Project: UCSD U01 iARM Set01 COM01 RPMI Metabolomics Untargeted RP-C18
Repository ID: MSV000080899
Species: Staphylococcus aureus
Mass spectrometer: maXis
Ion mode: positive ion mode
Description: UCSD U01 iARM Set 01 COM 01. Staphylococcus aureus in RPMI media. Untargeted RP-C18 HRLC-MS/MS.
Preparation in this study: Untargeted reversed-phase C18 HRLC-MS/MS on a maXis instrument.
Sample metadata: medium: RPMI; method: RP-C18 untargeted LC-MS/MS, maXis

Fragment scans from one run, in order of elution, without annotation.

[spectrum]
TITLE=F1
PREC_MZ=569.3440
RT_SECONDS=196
#m/e	I [%]
70.073	10
129.110	9
133.068	7
213.095	15
226.127	32
230.122	100
231.125	12
339.212	19
468.256	33
469.260	8

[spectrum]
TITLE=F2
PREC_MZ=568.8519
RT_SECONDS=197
#m/e	I [%]
70.073	10
129.110	9
133.069	8
213.096	16
226.127	32
230.122	100
231.125	12
339.213	19
468.258	33
469.261	8

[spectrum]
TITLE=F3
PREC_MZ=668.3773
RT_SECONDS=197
#m/e	I [%]
184.116	12
201.132	11
212.112	58
229.164	100
230.167	13
309.157	7
326.181	8
343.209	9
440.263	52
441.266	12

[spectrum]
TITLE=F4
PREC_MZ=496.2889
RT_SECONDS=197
#m/e	I [%]
70.073	29
183.085	17
183.158	87
184.161	11
215.148	10
238.128	14
266.123	100
267.126	15
351.214	92
352.216	19

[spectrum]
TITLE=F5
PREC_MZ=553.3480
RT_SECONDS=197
#m/e	I [%]
70.074	5
155.126	4
183.121	4
200.148	26
228.143	8
229.164	69
230.166	9
325.197	3
326.218	100
327.221	19

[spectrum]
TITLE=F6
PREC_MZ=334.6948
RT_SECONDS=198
#m/e	I [%]
70.073	47
86.105	39
141.110	23
156.110	51
167.090	49
184.116	28
201.132	100
212.111	36
229.164	36
309.155	24

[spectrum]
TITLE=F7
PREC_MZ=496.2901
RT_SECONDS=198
#m/e	I [%]
70.074	37
183.085	20
183.158	100
184.161	12
215.148	10
238.128	15
266.123	98
267.127	15
351.214	91
352.217	20

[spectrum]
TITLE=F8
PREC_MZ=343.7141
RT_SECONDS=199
#m/e	I [%]
70.074	69
112.095	34
127.095	19
155.090	24
157.117	17
169.117	51
186.144	36
197.112	29
214.139	100
229.164	32

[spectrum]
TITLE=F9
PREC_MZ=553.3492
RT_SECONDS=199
#m/e	I [%]
70.074	5
86.104	4
183.122	4
186.133	5
200.148	25
228.143	7
229.164	70
230.167	10
326.218	100
327.221	19

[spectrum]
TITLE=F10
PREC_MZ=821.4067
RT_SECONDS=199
#m/e	I [%]
226.128	5
267.126	6
295.122	6
323.182	8
392.176	9
430.243	8
527.297	100
528.300	29
529.303	5
821.408	20

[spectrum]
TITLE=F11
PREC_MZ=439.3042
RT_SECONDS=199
#m/e	I [%]
70.074	18
86.104	14
116.079	19
183.158	100
184.161	11
211.153	91
212.157	12
229.164	31
324.239	12
326.219	14

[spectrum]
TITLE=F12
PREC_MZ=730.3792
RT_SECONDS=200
#m/e	I [%]
70.074	8
129.111	5
147.121	8
217.143	20
226.165	12
244.176	84
245.179	11
340.145	18
488.301	13
730.380	100

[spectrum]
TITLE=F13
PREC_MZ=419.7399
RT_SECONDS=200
#m/e	I [%]
70.074	50
155.090	100
183.158	50
213.096	29
217.143	60
230.124	84
245.138	36
252.144	29
337.235	46
399.215	25

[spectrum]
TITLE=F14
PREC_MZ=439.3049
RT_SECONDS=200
#m/e	I [%]
70.074	17
86.105	13
116.079	18
183.158	100
184.162	11
211.154	89
212.157	11
229.164	39
324.240	11
326.219	13

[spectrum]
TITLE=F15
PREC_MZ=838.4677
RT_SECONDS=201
#m/e	I [%]
230.123	24
245.138	10
337.235	42
365.230	52
366.234	12
594.341	92
595.344	31
609.356	25
610.359	10
838.469	100

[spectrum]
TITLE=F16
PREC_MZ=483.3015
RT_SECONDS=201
#m/e	I [%]
70.074	28
86.104	14
183.158	29
211.153	29
215.149	100
216.152	12
308.208	15
312.204	10
391.246	10
409.258	13

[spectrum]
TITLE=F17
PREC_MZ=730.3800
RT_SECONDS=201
#m/e	I [%]
70.074	9
129.111	6
147.122	10
217.143	23
226.165	14
244.176	94
245.179	12
340.145	20
488.302	14
730.381	100

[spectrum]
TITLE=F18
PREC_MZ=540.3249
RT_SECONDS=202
#m/e	I [%]
70.074	12
86.105	14
155.127	20
183.122	14
200.149	76
215.149	100
216.152	12
308.208	16
409.258	16
537.320	14

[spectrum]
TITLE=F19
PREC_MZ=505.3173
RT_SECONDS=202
#m/e	I [%]
70.074	11
86.105	6
136.084	34
137.088	3
183.158	5
229.165	100
230.168	14
249.170	15
250.173	2

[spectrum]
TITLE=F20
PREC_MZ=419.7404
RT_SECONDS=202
#m/e	I [%]
70.074	56
155.091	100
183.159	52
213.096	28
217.144	59
230.124	80
245.138	33
252.145	25
337.236	40
399.215	23

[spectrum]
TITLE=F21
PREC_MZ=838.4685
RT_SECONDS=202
#m/e	I [%]
230.123	28
245.139	12
337.236	47
365.231	60
366.234	13
594.342	98
595.345	35
609.357	28
610.361	12
838.470	100

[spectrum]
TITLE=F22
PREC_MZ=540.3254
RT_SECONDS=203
#m/e	I [%]
70.074	15
86.105	16
155.127	20
183.122	14
200.149	77
211.154	12
215.149	100
308.209	17
409.259	14
537.320	14

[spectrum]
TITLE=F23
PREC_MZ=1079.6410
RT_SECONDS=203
#m/e	I [%]
308.209	13
409.258	10
638.370	26
764.454	9
852.508	91
853.511	41
854.514	11
865.503	30
866.504	15
1079.642	100

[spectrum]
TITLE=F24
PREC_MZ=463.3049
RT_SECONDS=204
#m/e	I [%]
70.074	17
86.104	46
110.079	19
115.095	19
118.095	15
129.111	49
198.133	26
226.129	100
227.131	15
339.216	41

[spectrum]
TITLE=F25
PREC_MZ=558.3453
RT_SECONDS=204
#m/e	I [%]
70.074	6
126.064	4
171.158	7
195.122	4
199.154	4
263.150	80
264.153	14
360.205	100
361.208	22
362.210	3

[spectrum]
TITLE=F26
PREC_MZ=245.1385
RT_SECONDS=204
#m/e	I [%]
70.074	15
98.068	24
120.089	78
121.092	8
153.075	13
154.083	100
155.086	9
172.122	18
217.142	6
245.139	10

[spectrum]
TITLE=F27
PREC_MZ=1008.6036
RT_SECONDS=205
#m/e	I [%]
438.287	10
468.261	14
567.333	32
581.349	13
680.420	61
681.423	24
779.491	96
780.494	42
781.497	10
1008.605	100

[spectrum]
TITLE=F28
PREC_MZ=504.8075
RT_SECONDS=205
#m/e	I [%]
70.074	22
197.138	16
198.135	13
213.098	24
226.129	54
230.124	100
325.200	20
339.216	27
438.286	14
468.262	39

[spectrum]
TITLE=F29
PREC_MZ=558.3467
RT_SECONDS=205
#m/e	I [%]
70.074	7
126.064	5
171.159	7
195.123	5
199.154	5
263.150	86
264.154	15
360.205	100
361.208	22
362.211	3

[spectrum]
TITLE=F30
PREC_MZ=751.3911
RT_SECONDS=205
#m/e	I [%]
166.096	19
197.138	19
233.139	26
261.135	43
263.150	67
326.184	47
360.206	26
489.251	90
490.254	26
751.391	100

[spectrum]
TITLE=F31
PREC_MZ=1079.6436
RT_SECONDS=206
#m/e	I [%]
308.210	13
409.259	10
638.371	28
639.374	10
852.510	98
853.512	44
854.514	12
865.506	29
866.504	16
1079.643	100

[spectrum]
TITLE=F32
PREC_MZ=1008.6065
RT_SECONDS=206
#m/e	I [%]
230.125	11
468.263	15
567.334	33
581.350	14
680.422	63
681.426	24
779.494	100
780.497	45
781.500	11
1008.607	100

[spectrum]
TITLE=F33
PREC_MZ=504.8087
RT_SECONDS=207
#m/e	I [%]
70.074	24
197.139	16
198.136	13
213.098	23
226.130	55
229.166	16
230.125	100
325.201	20
339.216	26
468.263	37

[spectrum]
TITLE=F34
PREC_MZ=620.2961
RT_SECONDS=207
#m/e	I [%]
116.080	18
185.103	15
217.145	100
218.148	16
233.107	29
245.140	75
261.103	28
263.152	26
360.207	39
540.025	29

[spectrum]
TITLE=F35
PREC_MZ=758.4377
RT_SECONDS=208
#m/e	I [%]
217.145	17
227.115	23
245.141	13
268.179	12
344.197	100
345.200	19
491.270	8
588.327	40
589.329	14
758.439	14

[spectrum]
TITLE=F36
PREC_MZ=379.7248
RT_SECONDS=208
#m/e	I [%]
70.074	41
72.090	24
120.090	29
143.128	32
171.123	27
199.119	34
217.146	100
227.116	30
229.130	21
245.141	44

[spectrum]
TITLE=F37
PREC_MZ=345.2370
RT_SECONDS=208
#m/e	I [%]
70.074	22
86.105	7
110.081	100
111.084	7
138.076	7
178.145	36
223.167	76
224.170	8
229.166	16
251.163	49

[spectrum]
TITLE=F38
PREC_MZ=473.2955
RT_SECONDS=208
#m/e	I [%]
70.074	18
120.090	11
183.160	6
217.146	37
218.148	5
229.167	100
230.170	13
245.141	10
376.239	6

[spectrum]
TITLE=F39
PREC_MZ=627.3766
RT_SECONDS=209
#m/e	I [%]
155.092	22
217.145	23
229.167	72
245.141	19
286.190	38
383.245	100
384.249	21
527.822	11
530.319	10
627.374	20

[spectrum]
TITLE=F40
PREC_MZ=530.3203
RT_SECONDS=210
#m/e	I [%]
70.075	7
120.091	6
127.097	26
155.093	48
156.096	4
229.168	100
230.171	14
284.154	7
302.166	6
376.241	4

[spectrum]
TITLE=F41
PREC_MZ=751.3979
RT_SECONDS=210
#m/e	I [%]
215.152	100
226.132	23
263.153	32
326.187	22
340.179	44
453.267	38
489.256	39
638.379	27
653.390	31
751.399	39

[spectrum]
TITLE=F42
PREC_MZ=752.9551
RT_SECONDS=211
#m/e	I [%]
215.152	100
226.132	23
227.116	23
229.168	25
340.179	42
344.199	89
453.267	36
588.329	31
638.379	25
653.391	32

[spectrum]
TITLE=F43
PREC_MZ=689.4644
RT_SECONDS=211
#m/e	I [%]
110.081	13
183.161	10
211.157	13
223.169	37
229.168	100
230.171	12
251.164	48
439.313	26
461.309	17
689.465	39

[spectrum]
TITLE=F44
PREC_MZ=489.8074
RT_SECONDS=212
#m/e	I [%]
70.075	23
86.106	17
173.140	60
226.132	56
229.168	100
326.224	51
340.179	72
341.181	16
425.271	15
453.267	26

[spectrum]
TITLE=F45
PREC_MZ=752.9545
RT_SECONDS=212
#m/e	I [%]
215.152	100
216.155	13
226.132	22
316.203	14
340.179	41
344.199	27
425.271	12
453.267	34
638.379	25
653.391	30

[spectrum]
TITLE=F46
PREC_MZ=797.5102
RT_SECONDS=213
#m/e	I [%]
226.132	24
325.204	28
339.220	19
438.291	22
468.267	27
567.339	45
568.343	16
680.427	29
698.438	14
797.511	100

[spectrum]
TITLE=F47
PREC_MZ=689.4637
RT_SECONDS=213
#m/e	I [%]
110.081	16
183.160	14
211.157	13
223.168	28
229.168	100
230.171	12
251.164	40
439.312	20
461.307	14
689.462	31

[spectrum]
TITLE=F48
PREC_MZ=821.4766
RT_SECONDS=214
#m/e	I [%]
169.146	42
215.152	91
272.176	43
338.152	41
385.264	37
409.229	51
437.225	100
550.313	46
581.393	27
607.337	36

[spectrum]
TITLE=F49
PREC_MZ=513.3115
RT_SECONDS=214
#m/e	I [%]
70.075	14
120.091	23
171.161	33
217.147	22
245.129	100
342.199	39
358.231	13
427.292	19
455.288	38
472.315	16

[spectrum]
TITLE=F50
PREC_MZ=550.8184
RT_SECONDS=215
#m/e	I [%]
136.086	33
155.093	26
183.161	20
213.100	16
217.147	20
230.127	100
235.158	19
245.143	16
337.241	39
365.237	23

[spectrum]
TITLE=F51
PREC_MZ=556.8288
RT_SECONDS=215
#m/e	I [%]
70.075	56
120.091	41
136.087	38
171.162	36
217.147	35
229.168	49
230.127	88
245.143	52
263.153	86
360.210	100

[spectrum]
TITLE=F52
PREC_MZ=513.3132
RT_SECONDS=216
#m/e	I [%]
70.075	17
120.091	25
171.162	34
195.126	15
217.148	25
245.130	100
342.200	42
427.293	20
455.289	39
472.316	17

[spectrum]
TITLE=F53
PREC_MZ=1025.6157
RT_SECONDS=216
#m/e	I [%]
455.289	9
583.352	30
584.355	10
653.434	8
781.499	39
782.502	18
827.470	100
828.473	45
829.476	11
1025.616	65

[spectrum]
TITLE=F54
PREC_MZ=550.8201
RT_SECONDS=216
#m/e	I [%]
70.075	18
136.087	33
155.094	28
183.162	22
213.101	17
217.147	22
230.128	100
235.159	20
337.242	44
365.238	26

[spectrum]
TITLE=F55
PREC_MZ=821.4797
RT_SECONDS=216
#m/e	I [%]
169.146	43
215.153	93
272.176	43
338.154	43
385.265	35
409.230	48
437.226	100
438.229	26
550.315	43
607.339	31

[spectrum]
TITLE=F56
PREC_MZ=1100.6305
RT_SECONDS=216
#m/e	I [%]
230.128	9
337.242	12
365.238	24
594.354	80
595.357	25
609.369	11
838.487	30
839.489	14
871.513	15
1100.631	100

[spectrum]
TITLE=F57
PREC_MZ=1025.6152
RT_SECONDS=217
#m/e	I [%]
455.288	11
583.352	33
584.355	12
653.434	8
781.498	38
782.501	18
827.470	100
828.473	46
829.475	11
1025.616	60

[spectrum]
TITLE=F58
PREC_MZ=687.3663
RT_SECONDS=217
#m/e	I [%]
70.075	8
167.094	8
212.117	21
217.096	25
229.169	100
230.172	14
288.136	10
309.163	8
440.273	17
534.246	23

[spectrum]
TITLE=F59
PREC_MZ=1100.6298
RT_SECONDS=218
#m/e	I [%]
230.128	9
337.242	12
365.238	25
594.354	81
595.357	26
609.369	11
838.486	30
839.490	14
871.513	14
1100.631	100

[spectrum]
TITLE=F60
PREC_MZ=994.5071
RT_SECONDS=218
#m/e	I [%]
233.143	23
261.139	57
358.156	24
376.207	100
489.295	22
505.230	33
506.218	24
618.319	53
619.308	48
994.506	32

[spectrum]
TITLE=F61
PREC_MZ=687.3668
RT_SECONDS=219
#m/e	I [%]
70.075	12
167.094	10
183.162	9
212.117	18
217.096	24
229.169	100
230.172	13
288.135	9
440.273	13
534.247	20

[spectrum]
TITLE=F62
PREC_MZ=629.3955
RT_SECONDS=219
#m/e	I [%]
127.098	25
155.094	56
183.162	67
211.158	61
229.169	17
284.155	19
328.241	100
329.244	18
399.224	16
629.397	16

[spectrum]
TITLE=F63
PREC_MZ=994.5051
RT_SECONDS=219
#m/e	I [%]
233.143	21
261.139	59
358.156	21
376.207	100
484.301	31
505.229	30
506.216	24
618.320	42
619.307	47
994.506	29

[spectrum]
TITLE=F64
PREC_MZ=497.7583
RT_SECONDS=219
#m/e	I [%]
70.075	39
116.081	100
120.092	22
136.087	55
183.162	20
229.168	28
233.144	25
245.145	19
358.154	23
359.139	23

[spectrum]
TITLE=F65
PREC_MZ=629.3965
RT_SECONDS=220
#m/e	I [%]
127.098	28
155.094	68
183.162	82
211.158	66
217.148	21
229.169	49
245.143	22
284.156	22
328.242	100
383.251	29

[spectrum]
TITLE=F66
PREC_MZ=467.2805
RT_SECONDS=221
#m/e	I [%]
70.075	30
86.106	43
110.082	96
116.082	100
183.161	36
212.117	23
223.170	49
229.169	46
251.164	30
380.214	37

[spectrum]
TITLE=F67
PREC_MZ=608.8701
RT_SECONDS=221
#m/e	I [%]
70.075	51
86.107	42
116.081	65
183.161	68
211.158	70
217.148	100
229.169	97
230.128	43
245.142	57
364.183	47

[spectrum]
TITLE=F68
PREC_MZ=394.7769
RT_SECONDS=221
#m/e	I [%]
70.075	29
110.082	55
166.074	54
197.142	25
209.153	20
220.120	25
229.169	57
237.149	100
350.239	53
376.218	27

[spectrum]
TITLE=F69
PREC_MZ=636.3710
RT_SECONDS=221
#m/e	I [%]
70.075	52
116.081	39
183.161	39
213.139	46
227.119	40
229.169	71
230.129	40
233.143	39
244.144	100
261.140	38

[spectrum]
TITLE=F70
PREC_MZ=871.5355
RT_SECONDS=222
#m/e	I [%]
217.148	12
227.118	18
245.143	13
344.202	100
345.204	18
528.345	12
588.334	59
589.337	21
659.373	20
871.536	34

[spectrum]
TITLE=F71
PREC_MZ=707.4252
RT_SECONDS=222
#m/e	I [%]
116.081	24
183.163	29
186.137	100
211.159	34
214.133	26
229.170	37
230.129	26
284.142	27
600.870	34
601.369	30

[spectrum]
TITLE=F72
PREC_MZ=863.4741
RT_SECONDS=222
#m/e	I [%]
169.110	16
227.117	28
229.170	10
326.190	40
473.264	12
542.289	12
548.300	47
549.303	14
641.362	20
863.474	100

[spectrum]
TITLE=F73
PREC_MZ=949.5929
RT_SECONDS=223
#m/e	I [%]
213.138	100
214.141	12
229.170	13
244.145	10
440.275	17
453.270	7
638.383	6
653.396	14
946.550	6
947.550	7

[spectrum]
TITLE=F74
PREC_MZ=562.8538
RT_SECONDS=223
#m/e	I [%]
171.163	91
199.123	67
227.119	81
229.135	34
245.145	50
342.203	73
344.204	100
427.296	36
455.293	95
472.320	48

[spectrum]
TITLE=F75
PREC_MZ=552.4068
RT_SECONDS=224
#m/e	I [%]
70.076	10
86.107	8
183.164	37
211.159	53
212.164	7
229.171	100
230.130	11
230.175	14
324.249	10
552.408	13

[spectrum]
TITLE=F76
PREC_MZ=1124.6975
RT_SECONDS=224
#m/e	I [%]
455.292	9
472.268	9
583.357	33
584.360	11
781.504	50
782.507	23
926.550	100
927.553	50
928.555	15
1124.698	98

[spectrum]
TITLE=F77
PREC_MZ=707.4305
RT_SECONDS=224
#m/e	I [%]
116.082	32
183.164	45
186.138	100
211.159	49
229.171	92
230.130	26
244.147	32
284.145	26
344.203	36
600.871	34

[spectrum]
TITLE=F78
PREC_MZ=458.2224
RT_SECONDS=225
#m/e	I [%]
70.076	25
110.082	10
116.082	4
136.088	3
154.063	8
183.164	7
202.069	10
229.171	100
230.175	11
366.202	4

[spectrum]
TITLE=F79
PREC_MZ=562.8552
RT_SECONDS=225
#m/e	I [%]
171.163	89
199.123	66
217.150	39
227.119	74
245.145	58
342.204	81
344.204	83
427.297	40
455.294	100
472.321	53

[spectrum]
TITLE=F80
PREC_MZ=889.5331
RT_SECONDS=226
#m/e	I [%]
229.171	22
245.146	10
263.157	9
286.196	10
360.215	9
383.253	100
384.257	23
627.387	41
628.390	16
889.534	32

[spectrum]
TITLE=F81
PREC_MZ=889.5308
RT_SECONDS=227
#m/e	I [%]
229.171	24
245.145	10
263.157	10
286.195	11
360.214	9
383.253	100
384.256	23
627.386	39
628.389	16
889.532	31

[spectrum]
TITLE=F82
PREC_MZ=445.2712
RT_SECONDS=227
#m/e	I [%]
70.076	19
127.099	13
136.088	100
155.094	27
217.149	39
229.171	51
235.161	26
245.146	29
286.195	17
383.253	17

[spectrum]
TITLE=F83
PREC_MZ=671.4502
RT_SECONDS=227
#m/e	I [%]
120.092	5
217.149	9
229.170	8
245.145	11
279.188	8
360.214	7
376.246	21
377.251	5
473.304	100
474.308	30

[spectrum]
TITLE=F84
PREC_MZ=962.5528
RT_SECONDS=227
#m/e	I [%]
227.119	27
326.192	52
471.252	22
548.303	100
549.306	31
570.325	24
740.441	29
792.437	86
793.440	41
962.552	90

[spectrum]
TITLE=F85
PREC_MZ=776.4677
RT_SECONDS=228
#m/e	I [%]
230.130	20
245.130	100
246.133	12
296.216	12
331.182	13
455.293	10
583.357	30
584.360	11
626.387	10
725.459	21

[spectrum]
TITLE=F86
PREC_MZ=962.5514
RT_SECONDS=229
#m/e	I [%]
227.118	27
326.192	53
471.250	23
548.303	100
549.306	27
570.325	26
740.438	28
792.436	79
793.440	38
962.551	81

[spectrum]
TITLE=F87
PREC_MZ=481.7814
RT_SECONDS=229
#m/e	I [%]
70.075	12
120.092	100
183.164	12
199.124	19
217.150	25
223.124	11
227.119	34
245.146	19
326.192	20
471.251	9

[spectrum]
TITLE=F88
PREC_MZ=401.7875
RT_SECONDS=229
#m/e	I [%]
70.076	26
110.082	57
166.074	41
223.171	42
229.171	46
234.139	25
243.152	21
251.167	100
364.256	40
376.222	21

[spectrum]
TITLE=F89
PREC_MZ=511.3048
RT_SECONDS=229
#m/e	I [%]
70.076	39
116.083	22
120.092	28
171.163	34
217.149	27
245.132	100
283.147	42
342.202	38
455.291	46
472.319	18

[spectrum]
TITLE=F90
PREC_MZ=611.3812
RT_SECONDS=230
#m/e	I [%]
70.075	11
169.147	15
197.143	26
245.130	100
246.133	14
296.215	27
342.202	19
395.289	14
455.291	15
583.356	21

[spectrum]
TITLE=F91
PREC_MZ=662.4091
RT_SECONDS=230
#m/e	I [%]
70.075	9
199.123	9
245.130	100
246.134	13
298.195	20
342.202	14
397.268	25
455.292	13
496.342	23
583.356	20

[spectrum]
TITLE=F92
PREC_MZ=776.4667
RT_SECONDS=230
#m/e	I [%]
229.171	11
230.129	22
245.130	100
246.133	13
296.216	14
331.182	13
455.291	12
583.356	30
584.360	11
725.459	16

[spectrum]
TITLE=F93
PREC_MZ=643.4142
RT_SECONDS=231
#m/e	I [%]
127.098	31
155.095	62
183.164	100
206.144	32
211.159	71
229.171	60
245.134	26
319.234	51
342.260	90
583.355	27

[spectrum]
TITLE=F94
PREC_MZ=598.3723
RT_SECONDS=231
#m/e	I [%]
70.076	42
143.130	36
171.126	40
183.163	40
217.149	100
227.120	43
229.171	67
245.135	78
344.204	47
583.355	47

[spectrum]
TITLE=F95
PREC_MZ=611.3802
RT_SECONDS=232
#m/e	I [%]
70.076	16
169.147	14
197.142	27
245.130	100
246.133	11
296.216	29
342.201	19
395.288	12
455.290	16
583.355	20

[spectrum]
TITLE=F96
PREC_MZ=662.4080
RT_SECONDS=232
#m/e	I [%]
70.075	16
229.171	22
244.146	29
245.130	100
246.133	14
298.195	19
397.267	20
455.290	15
496.339	22
583.354	19

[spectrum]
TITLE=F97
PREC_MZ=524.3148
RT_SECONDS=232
#m/e	I [%]
70.075	53
110.082	43
169.090	45
215.155	73
225.154	40
229.171	100
282.177	50
310.174	72
395.253	40
411.228	44

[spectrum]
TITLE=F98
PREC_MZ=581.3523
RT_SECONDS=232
#m/e	I [%]
70.075	29
86.107	14
110.083	25
116.082	24
182.059	15
183.162	31
211.160	19
229.170	100
245.130	14
326.227	14

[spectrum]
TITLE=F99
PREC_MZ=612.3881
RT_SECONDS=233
#m/e	I [%]
171.163	77
199.122	37
199.159	100
227.118	51
245.135	42
342.201	48
344.203	79
455.291	44
583.356	76
584.358	25

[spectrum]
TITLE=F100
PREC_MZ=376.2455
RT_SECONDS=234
#m/e	I [%]
91.065	8
106.075	20
118.076	17
130.077	10
174.141	100
175.142	11
217.149	27
231.165	24
259.159	7
263.157	50
